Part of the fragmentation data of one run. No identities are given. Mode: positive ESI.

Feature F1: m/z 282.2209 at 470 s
above 70% of base peak at m/z 282.2208.
10-30% at m/z 134.0994.
below 10% at m/z 80.9463	143.1060	167.1405	205.0741	210.1239	211.1348	219.1642	228.0945	235.8975	239.2344	241.1601	258.9571.

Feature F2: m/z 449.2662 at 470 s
above 70% of base peak at m/z 213.1262.
10-30% at m/z 136.0811	141.0166	157.0881	176.9865	191.2430	207.0289	231.1341	250.9851	367.0969	377.2525	391.2775	425.1508	426.1172.

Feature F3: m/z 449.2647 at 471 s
above 70% of base peak at m/z 213.1228.
30-70% at m/z 107.9656	197.2249	212.8069	261.0859	323.2370	369.0959	426.1251	430.1216.
10-30% at m/z 176.9866	197.9795	201.0853	216.0938	378.2420.

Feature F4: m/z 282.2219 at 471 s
above 70% of base peak at m/z 282.2200.
10-30% at m/z 85.0961	100.0715	121.1091	173.9844	178.8987	191.1003	196.9821	211.1340	239.1424	240.2628	242.2418	243.8848	260.0365.

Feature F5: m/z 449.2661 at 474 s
above 70% of base peak at m/z 199.1119	213.1236.
30-70% at m/z 95.0076	104.9851	125.0593	184.8858	295.0708	408.1295	426.1253	427.1256.
10-30% at m/z 214.1229	256.9619	406.2040	447.3187.

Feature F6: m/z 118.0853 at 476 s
above 70% of base peak at m/z 118.0851.
10-30% at m/z 117.0698.
below 10% at m/z 117.4444.

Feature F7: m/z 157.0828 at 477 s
above 70% of base peak at m/z 157.0839.
below 10% at m/z 96.9678	133.0190.

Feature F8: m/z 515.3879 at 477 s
above 70% of base peak at m/z 515.3914.
10-30% at m/z 269.1864.
below 10% at m/z 179.1223	221.1380	249.1414	269.2086	287.1929	327.1954	369.8071	372.6723	486.1234	495.4160	500.3087	513.3190.

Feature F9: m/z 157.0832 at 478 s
above 70% of base peak at m/z 157.0824.
10-30% at m/z 88.2591	125.5287.
below 10% at m/z 88.1303	96.5745	133.9721.

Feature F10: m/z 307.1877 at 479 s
above 70% of base peak at m/z 307.1852.
30-70% at m/z 123.1192	247.2054.
10-30% at m/z 80.9500	137.0081	186.1040	187.1469	232.1751	248.1254	248.2036	249.1476	267.9989	269.1890	304.1895.

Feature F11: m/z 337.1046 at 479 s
above 70% of base peak at m/z 337.1036.
30-70% at m/z 139.1104	146.9414	151.0961	203.0182	231.1705	236.1940	252.9208	265.0551	291.2139	295.1626	296.1882	297.1572	319.2213.

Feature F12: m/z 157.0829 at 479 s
above 70% of base peak at m/z 157.0837.
10-30% at m/z 96.0633	137.0430.
below 10% at m/z 97.9529	115.9610	117.9553	126.0348	138.9791	140.9548	153.9762.

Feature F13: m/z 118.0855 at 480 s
above 70% of base peak at m/z 118.0846.
below 10% at m/z 92.9748.

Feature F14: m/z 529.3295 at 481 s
above 70% of base peak at m/z 311.1644.
30-70% at m/z 219.1729.
10-30% at m/z 161.0955	312.1665.
below 10% at m/z 135.0432	162.1017	177.0564	203.1416	220.1763	313.1711.

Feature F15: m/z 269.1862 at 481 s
above 70% of base peak at m/z 269.1873.
30-70% at m/z 175.1112	245.0318.
10-30% at m/z 135.1159	157.0778	161.1048	169.0995	170.1043	190.0135	210.1875	229.1558	229.1980	253.1897	259.1397.

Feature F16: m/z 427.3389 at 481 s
above 70% of base peak at m/z 427.3388.
10-30% at m/z 109.1027	172.1197	173.0966	192.0771	194.1076	268.2626	292.9196	295.1695	309.1680	341.1312	397.2186	407.2494	425.2777.

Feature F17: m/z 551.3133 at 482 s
above 70% of base peak at m/z 551.3147.
10-30% at m/z 219.1745.
below 10% at m/z 187.1089	203.1452	203.1684	220.1774	333.1476	388.1735	520.0833	536.9890.

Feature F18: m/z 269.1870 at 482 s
above 70% of base peak at m/z 269.1893.
10-30% at m/z 115.0073	135.1228	141.1579	148.1174	161.1301	175.1454	199.1477	201.1389	216.1610	226.9582	227.1799	229.1875	253.2213.

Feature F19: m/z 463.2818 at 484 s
above 70% of base peak at m/z 213.1265.
30-70% at m/z 95.0112	227.1386	463.2843.
10-30% at m/z 200.9585	219.1710	229.1588	235.2326	239.2469	256.9648	258.1198	284.8239	427.0143	445.3569.

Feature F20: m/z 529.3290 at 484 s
above 70% of base peak at m/z 311.1629.
30-70% at m/z 219.1752	269.1893	270.1905	281.1919	299.2076	311.1936	403.8510	414.6898	463.2932	469.3119	481.7451	483.3958	509.0258.

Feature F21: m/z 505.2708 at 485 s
above 70% of base peak at m/z 505.2705.
10-30% at m/z 217.1997	287.1989.
below 10% at m/z 215.9972	236.1755	245.1436	249.1597	252.8842	257.1913	258.1867	349.1602	484.1432	489.3538	503.3405.

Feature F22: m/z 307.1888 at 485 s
above 70% of base peak at m/z 307.1871.
30-70% at m/z 247.2093	268.1745.
10-30% at m/z 107.0688	119.0850	137.0942	177.9876	187.1495	249.1597	255.8759	258.8579	262.8941	288.2090	305.2825.

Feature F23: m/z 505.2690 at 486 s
above 70% of base peak at m/z 505.2700.
10-30% at m/z 157.8559	219.1640	257.1853	259.1265	271.1853	381.3020.
below 10% at m/z 121.0280	147.0424	192.1402	270.1865	436.1035	455.0876	489.4018.

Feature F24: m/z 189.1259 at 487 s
above 70% of base peak at m/z 189.1227.
10-30% at m/z 95.0817	121.9593	127.9636	135.0810	143.0798	145.0986	147.9527	150.0664	155.9732	159.1173	160.1194	161.9687	183.9701.

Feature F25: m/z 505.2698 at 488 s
above 70% of base peak at m/z 505.2715.
10-30% at m/z 247.2041.
below 10% at m/z 125.0991	196.9773	204.1214	248.2160	257.1883	258.1935	269.1797	329.1913	415.2928	479.2606	487.3460	503.3682.

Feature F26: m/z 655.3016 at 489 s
above 70% of base peak at m/z 655.3021.
10-30% at m/z 345.1481.
below 10% at m/z 131.0748	132.1078	161.0961	206.8946	238.9149	278.8332	325.0624	346.1633	418.8944	432.8636	507.0586	606.9427.

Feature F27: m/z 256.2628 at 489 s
above 70% of base peak at m/z 256.2639.
10-30% at m/z 120.9450.
below 10% at m/z 88.0762	94.9830	95.0838	131.0543	168.0466	184.1052	196.9430	210.8885	215.8863	237.8927	238.2455	243.2022.

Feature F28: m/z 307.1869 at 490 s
above 70% of base peak at m/z 307.1870.
10-30% at m/z 80.9428	117.0868	137.1361	151.8865	169.0480	184.8910	193.0123	222.8617	238.0706	273.0968	285.8952	287.2043	289.2118.

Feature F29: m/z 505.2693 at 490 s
above 70% of base peak at m/z 505.2684.
30-70% at m/z 257.1848	269.1860	303.1640	503.3482.
10-30% at m/z 163.1197	238.0491	247.2039	248.2047	249.1379	257.2453	258.1996	346.8071	385.0267.

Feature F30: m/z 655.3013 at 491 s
above 70% of base peak at m/z 655.3032.
10-30% at m/z 345.1439.
below 10% at m/z 87.0846	89.0604	135.0397	221.0994	238.1904	273.8728	333.1422	343.7765	346.1455	373.3286	429.2852	652.4020.

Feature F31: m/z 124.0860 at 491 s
above 70% of base peak at m/z 124.0863.
30-70% at m/z 123.0884	124.0413.
10-30% at m/z 123.1171.

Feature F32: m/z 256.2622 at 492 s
above 70% of base peak at m/z 256.2626.
10-30% at m/z 115.9644	189.1239	215.8892	233.9050	238.2516	243.1712.
below 10% at m/z 199.1055	203.8916	230.8774	241.1572.

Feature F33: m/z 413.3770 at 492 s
above 70% of base peak at m/z 413.3783.
30-70% at m/z 98.0729	109.0648	157.1027	255.2150.
10-30% at m/z 83.0508	97.0649	157.0802	177.1215	189.1676	199.1476	245.1780	367.2634	395.3584.

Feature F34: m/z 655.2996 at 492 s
above 70% of base peak at m/z 655.2987.
30-70% at m/z 80.9446	102.0943	219.1702	330.3057	333.1408	343.8684	345.1599	372.8828	396.9768	433.3145	472.7419	589.3616	625.6570.

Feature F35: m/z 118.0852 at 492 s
above 70% of base peak at m/z 118.0845.
10-30% at m/z 87.7425.

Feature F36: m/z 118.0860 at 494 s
above 70% of base peak at m/z 118.0865.
30-70% at m/z 75.4136.
below 10% at m/z 87.6383.

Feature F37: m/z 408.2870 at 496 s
above 70% of base peak at m/z 147.1132	189.1294	201.1643	222.0049	258.2029	261.0988	354.8711	408.2908.
30-70% at m/z 105.0685	133.0946	161.1301	242.8459	282.1629	369.9711.

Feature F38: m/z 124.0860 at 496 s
above 70% of base peak at m/z 124.0857.
10-30% at m/z 123.1369	124.0353.
below 10% at m/z 123.9590.

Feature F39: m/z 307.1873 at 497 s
above 70% of base peak at m/z 307.1886.
30-70% at m/z 200.8571.
10-30% at m/z 123.0840	137.1316	138.9136	168.0364	175.0770	180.9147	184.8857	191.1416	203.8832	247.2054	254.8596	264.1693.

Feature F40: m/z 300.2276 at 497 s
above 70% of base peak at m/z 189.1252.
10-30% at m/z 145.1013	155.0835	162.9116	171.1105	184.8873	188.8971	190.1232	193.1533	206.9662	219.1763	220.8778	257.1913	259.2103.

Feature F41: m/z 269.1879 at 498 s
above 70% of base peak at m/z 269.1870.
10-30% at m/z 157.0804	159.1126	185.8845	199.1505	210.7789	227.1650	227.1920	228.9904	262.9815.
below 10% at m/z 147.0548	148.8660.

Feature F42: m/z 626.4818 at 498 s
above 70% of base peak at m/z 626.4815.
30-70% at m/z 89.0566	182.8827	184.2186	279.8202	306.0092	352.9077	364.7890	371.2281	447.2007	623.3337	623.5236.
10-30% at m/z 343.3258	436.2704.

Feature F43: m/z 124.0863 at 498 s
above 70% of base peak at m/z 124.0865.
10-30% at m/z 122.9715	123.0928.
below 10% at m/z 123.1524.

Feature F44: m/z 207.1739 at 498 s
above 70% of base peak at m/z 207.1714.
30-70% at m/z 109.0633	123.0818	127.0637	147.1175	149.1354	174.9797	189.1732.
10-30% at m/z 81.0699	107.0854	150.1301.

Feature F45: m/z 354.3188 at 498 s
above 70% of base peak at m/z 331.3035.
10-30% at m/z 99.0599	131.0816	158.9672	159.0298	163.1096	189.1732	217.9184	218.9203	245.2217	282.0962	327.9687	331.3545	354.3155.

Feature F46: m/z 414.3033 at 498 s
above 70% of base peak at m/z 83.0509	97.0632	111.1221	121.0982	137.0966	241.1851	242.8490.
30-70% at m/z 109.0634	120.0939	143.8754	200.1506	212.8012	255.2088	389.9931.

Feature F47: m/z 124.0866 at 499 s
above 70% of base peak at m/z 124.0861.
10-30% at m/z 123.0826	123.0994	123.1170.

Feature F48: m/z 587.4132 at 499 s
above 70% of base peak at m/z 587.4097.
30-70% at m/z 233.0787	247.2017	459.3136.
10-30% at m/z 219.1732	249.1473	262.9072	333.1453	373.7164	437.2964	509.2680	567.7771	584.4639	585.4411.

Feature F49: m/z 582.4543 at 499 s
above 70% of base peak at m/z 582.4606.
30-70% at m/z 89.0660	162.9064	177.1090	211.2379	281.9457	314.1516	343.2273	369.2601	402.2146	475.3954	537.4349	549.5087.
10-30% at m/z 310.7885.

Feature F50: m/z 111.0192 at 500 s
above 70% of base peak at m/z 97.0114	109.0151.
30-70% at m/z 79.9958	88.0053	97.9489	100.0417	101.0064	106.0121.
10-30% at m/z 76.9300	99.8866	109.1047.
below 10% at m/z 101.0304.

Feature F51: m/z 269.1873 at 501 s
above 70% of base peak at m/z 151.0106	269.1850.
30-70% at m/z 85.0979	147.1198	150.9910	163.1450	173.1279	209.1885	227.2517	228.9963	229.1558	253.8670.
10-30% at m/z 213.1637.

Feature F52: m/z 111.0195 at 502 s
above 70% of base peak at m/z 88.9966	98.0041	99.0123	106.0125	109.0175.
30-70% at m/z 88.0034	97.0068	107.0092.
10-30% at m/z 107.8830.

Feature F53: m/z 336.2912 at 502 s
above 70% of base peak at m/z 126.1286	144.1371.
30-70% at m/z 98.0939	161.1023	209.9080	221.1111	230.8744	254.0508	278.1332	290.9053	296.1848	311.9076.
10-30% at m/z 151.0863	300.8044.

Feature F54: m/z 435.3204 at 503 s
above 70% of base peak at m/z 435.3215.
30-70% at m/z 105.0685	125.0547	184.8883	232.1661	267.1729	293.2905	385.2686	387.0188	393.2149	401.2902	433.3076	433.4444.
10-30% at m/z 195.0254.

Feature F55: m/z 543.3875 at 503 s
above 70% of base peak at m/z 543.3903.
10-30% at m/z 157.0804	177.1084	190.1288	194.9479	259.0151	269.2047	287.2382	340.7827	402.1512	482.3740	497.3691	517.7740	538.2845.

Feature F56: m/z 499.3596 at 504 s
above 70% of base peak at m/z 499.3627.
10-30% at m/z 191.0042	191.1031	203.0722	204.8780	226.9524	262.1891	301.2117	306.8132	325.2598	327.1988	328.8659	434.8599	455.7632.

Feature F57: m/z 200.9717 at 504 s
above 70% of base peak at m/z 200.9715.
30-70% at m/z 131.9618	161.9640	177.9614	179.9774.
10-30% at m/z 160.9107.

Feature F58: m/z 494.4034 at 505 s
above 70% of base peak at m/z 249.1416	494.4097.
10-30% at m/z 115.9625	138.0996	150.0597	174.0896	177.1087	179.1145	181.9459	191.1501	248.0070	255.1775	367.2542	447.3178.

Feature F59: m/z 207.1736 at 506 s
above 70% of base peak at m/z 207.1771.
30-70% at m/z 104.9586	133.0993	135.1135	137.0947	165.1294.
10-30% at m/z 113.0924	190.9027.

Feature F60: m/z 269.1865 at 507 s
above 70% of base peak at m/z 269.1860.
30-70% at m/z 110.9314	111.1158	139.1456	223.1438	228.2269	229.1533	245.8758.
10-30% at m/z 185.9576	247.0119.

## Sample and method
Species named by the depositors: Homo sapiens
Instrument: maXis
Material: personal beauty product
Method: UPLC-Q-TOF maXis positive mode
Title: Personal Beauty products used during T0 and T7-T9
